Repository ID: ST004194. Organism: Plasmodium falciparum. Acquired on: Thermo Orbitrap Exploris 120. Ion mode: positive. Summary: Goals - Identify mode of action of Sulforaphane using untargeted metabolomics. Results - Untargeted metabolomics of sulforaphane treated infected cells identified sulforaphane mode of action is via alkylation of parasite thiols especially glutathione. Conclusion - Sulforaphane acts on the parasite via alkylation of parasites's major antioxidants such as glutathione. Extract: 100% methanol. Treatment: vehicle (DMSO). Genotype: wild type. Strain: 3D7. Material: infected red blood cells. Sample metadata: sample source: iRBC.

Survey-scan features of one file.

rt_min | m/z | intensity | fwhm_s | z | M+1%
11.20 | 367.113 | 3.6e5 | 14 | - | -
11.20 | 526.372 | 3.3e5 | 7 | - | -
11.22 | 129.066 | 2.5e6 | 14 | - | -
11.22 | 184.085 | 2.4e6 | 5 | - | -
11.22 | 397.150 | 1.4e6 | 8 | - | -
11.22 | 184.060 | 1.4e6 | 5 | - | -
11.22 | 361.183 | 9.6e5 | 12 | - | -
11.22 | 132.081 | 6.3e5 | 7 | - | -
11.22 | 367.160 | 4.9e5 | 14 | - | -
11.22 | 459.222 | 4.5e5 | 7 | - | -
11.22 | 205.082 | 4.3e5 | 12 | - | -
11.22 | 132.084 | 3.5e5 | 10 | - | -
11.23 | 427.232 | 2.0e6 | 10 | 1 | 23
11.23 | 318.203 | 3.3e5 | 9 | - | -
11.23 | 412.797 | 3.0e5 | 6 | - | -
11.23 | 375.239 | 3.0e5 | 56 | - | -
11.23 | 732.554 | 2.6e5 | 31 | - | -
11.23 | 186.074 | 2.5e5 | 7 | - | -
11.25 | 206.055 | 2.2e6 | 21 | - | -
11.25 | 276.155 | 1.2e6 | 15 | - | -
11.25 | 419.163 | 7.9e5 | 11 | - | -
11.25 | 518.130 | 6.0e5 | 13 | - | -
11.25 | 288.155 | 4.8e5 | 12 | - | -
11.25 | 450.100 | 3.7e5 | 6 | - | -
11.25 | 214.057 | 3.4e5 | 5 | - | -
11.25 | 905.680 | 3.1e5 | 31 | - | -
11.25 | 419.177 | 3.1e5 | 14 | - | -
11.26 | 184.103 | 6.5e5 | 6 | - | -
11.26 | 353.108 | 4.4e5 | 7 | - | -
11.26 | 774.601 | 4.2e5 | 9 | - | -
11.26 | 246.181 | 4.0e5 | 19 | - | -
11.26 | 473.155 | 3.0e5 | 13 | - | -
11.26 | 184.011 | 2.9e5 | 5 | - | -
11.28 | 184.089 | 1.1e6 | 9 | - | -
11.28 | 274.103 | 9.1e5 | 9 | - | -
11.28 | 148.064 | 6.8e5 | 9 | - | -
11.28 | 184.108 | 5.6e5 | 16 | - | -
11.28 | 611.103 | 5.5e5 | 14 | - | -
11.28 | 513.223 | 4.0e5 | 11 | - | -
11.28 | 184.119 | 3.8e5 | 9 | - | -
